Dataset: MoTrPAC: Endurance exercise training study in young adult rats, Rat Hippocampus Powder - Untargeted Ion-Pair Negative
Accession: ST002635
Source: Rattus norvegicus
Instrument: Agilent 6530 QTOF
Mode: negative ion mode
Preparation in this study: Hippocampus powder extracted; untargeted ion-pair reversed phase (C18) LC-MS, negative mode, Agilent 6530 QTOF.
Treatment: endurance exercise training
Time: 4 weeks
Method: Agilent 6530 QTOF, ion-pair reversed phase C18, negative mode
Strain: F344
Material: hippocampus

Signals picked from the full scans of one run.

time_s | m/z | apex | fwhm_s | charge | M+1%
940 | 547.277 | 2.5e4 | 8 | 1 | 29
940 | 544.301 | 9.5e3 | 8 | 1 | 31
940 | 717.232 | 9.0e3 | 10 | 1 | 32
940 | 279.233 | 7.4e3 | 6 | 1 | 28
942 | 389.301 | 7.3e3 | 16 | - | -
942 | 802.210 | 6.1e3 | 10 | - | -
948 | 586.355 | 7.2e3 | 8 | - | -
949 | 582.378 | 1.0e4 | 9 | - | -
957 | 1150.694 | 6.4e3 | 7 | 1 | 59
957 | 735.242 | 6.3e3 | 5 | 1 | 31
958 | 480.310 | 5.3e4 | 7 | 1 | 27
958 | 565.288 | 1.3e4 | 7 | 1 | 27
958 | 1106.670 | 9.9e3 | 7 | 1 | 67
958 | 650.265 | 7.8e3 | 6 | 1 | 29
959 | 349.242 | 7.0e3 | 6 | 1 | 25
960 | 1018.617 | 1.6e4 | 7 | - | -
960 | 1062.643 | 1.4e4 | 7 | 1 | 54
960 | 1015.642 | 1.1e4 | 8 | 1 | 46
960 | 1059.668 | 7.8e3 | 7 | 1 | 47
961 | 585.353 | 1.6e5 | 8 | 1 | 29
961 | 582.378 | 1.1e5 | 9 | 1 | 31
961 | 670.330 | 2.2e4 | 10 | 1 | 32
961 | 667.356 | 1.2e4 | 9 | 1 | 32
961 | 1108.715 | 9.3e3 | 7 | 1 | 59
961 | 664.381 | 8.7e3 | 9 | 1 | 41
962 | 146.966 | 2.1e4 | 15 | - | -
962 | 840.285 | 1.7e4 | 10 | 1 | 32
962 | 974.591 | 1.6e4 | 7 | - | -
962 | 971.616 | 1.1e4 | 8 | 1 | 61
962 | 755.308 | 1.1e4 | 10 | 1 | 30
962 | 1010.240 | 7.7e3 | 13 | 1 | 34
963 | 511.474 | 3.9e4 | 6 | 1 | 38
963 | 778.597 | 3.1e4 | 6 | 1 | 42
963 | 340.211 | 2.3e4 | 8 | 1 | 17
963 | 930.565 | 1.3e4 | 8 | 1 | 52
963 | 422.214 | 7.2e3 | 9 | 1 | 32
964 | 255.233 | 2.1e5 | 6 | 1 | 18
964 | 533.456 | 3.1e4 | 6 | 1 | 38
964 | 337.236 | 2.4e4 | 8 | 1 | 21
964 | 927.590 | 1.3e4 | 8 | 1 | 53
964 | 925.263 | 1.2e4 | 10 | 1 | 29
964 | 978.623 | 7.8e3 | 8 | 1 | 59
964 | 419.240 | 7.4e3 | 9 | 1 | 24
965 | 883.564 | 1.3e4 | 7 | 1 | 56
965 | 931.617 | 1.2e4 | 6 | 1 | 51
965 | 886.540 | 9.0e3 | 9 | - | -
966 | 839.537 | 1.1e4 | 7 | 1 | 43
966 | 934.596 | 9.7e3 | 7 | 1 | 51
966 | 842.513 | 6.5e3 | 7 | 1 | 44
967 | 887.593 | 1.4e4 | 7 | 1 | 58
967 | 890.571 | 9.5e3 | 9 | 1 | 56
967 | 611.368 | 7.7e3 | 8 | 1 | 32
967 | 795.511 | 7.5e3 | 7 | 1 | 49
968 | 843.568 | 1.4e4 | 7 | 1 | 48
969 | 449.323 | 2.2e4 | 6 | 1 | 25
969 | 799.542 | 1.3e4 | 7 | 1 | 49
969 | 1044.633 | 7.6e3 | 8 | 1 | 57
970 | 1000.606 | 7.7e3 | 7 | 1 | 55
970 | 537.488 | 7.2e3 | 5 | 1 | 31
970 | 559.471 | 7.2e3 | 7 | 1 | 37
971 | 363.252 | 2.3e4 | 8 | 1 | 26
971 | 331.265 | 2.0e4 | 7 | 1 | 31
971 | 755.515 | 7.9e3 | 8 | 1 | 50
971 | 956.581 | 7.0e3 | 8 | 1 | 56
971 | 953.605 | 6.1e3 | 8 | 1 | 57
972 | 281.249 | 1.6e5 | 7 | 1 | 20
972 | 366.227 | 2.4e4 | 8 | 1 | 20
972 | 563.505 | 2.2e4 | 6 | 1 | 33
972 | 585.487 | 2.1e4 | 6 | 1 | 38
972 | 912.555 | 6.9e3 | 9 | - | -
972 | 448.229 | 6.8e3 | 8 | 1 | 31
973 | 909.580 | 7.6e3 | 8 | 1 | 40
973 | 960.612 | 6.9e3 | 8 | 1 | 55
974 | 913.608 | 7.7e3 | 8 | 1 | 68
975 | 916.585 | 6.8e3 | 8 | 1 | 56
976 | 869.583 | 9.3e3 | 6 | 1 | 51
977 | 464.315 | 2.0e4 | 9 | 1 | 34
979 | 825.559 | 6.3e3 | 9 | 1 | 50
988 | 470.262 | 8.3e3 | 7 | 1 | 32
992 | 1062.019 | 1.4e4 | 9 | 2 | 111
992 | 1073.010 | 6.5e3 | 8 | 2 | 101
993 | 978.594 | 2.3e4 | 7 | 1 | 51
994 | 915.599 | 1.4e4 | 8 | 1 | 62
1015 | 547.396 | 4.4e4 | 8 | 1 | 31
1015 | 982.991 | 3.4e4 | 9 | 1 | 22
1020 | 368.242 | 4.3e4 | 10 | 1 | 21
1021 | 283.265 | 3.4e5 | 7 | 1 | 19
1021 | 567.536 | 5.7e4 | 7 | 1 | 41
1021 | 589.518 | 5.0e4 | 7 | 1 | 36
1021 | 365.268 | 4.6e4 | 11 | 1 | 25
1021 | 450.245 | 1.3e4 | 12 | 1 | 23
1021 | 447.271 | 1.1e4 | 11 | 1 | 34
1021 | 671.521 | 8.9e3 | 8 | 1 | 56
1022 | 951.897 | 2.2e4 | 13 | 1 | 78
1026 | 916.473 | 2.1e4 | 10 | 2 | 105
1027 | 309.280 | 8.3e3 | 9 | 1 | 20
1030 | 1063.028 | 4.5e4 | 10 | 2 | 111
1031 | 1074.018 | 1.8e4 | 10 | 2 | 105
1031 | 1084.032 | 1.5e4 | 10 | 2 | 107
1032 | 1116.511 | 7.0e3 | 9 | 2 | 123
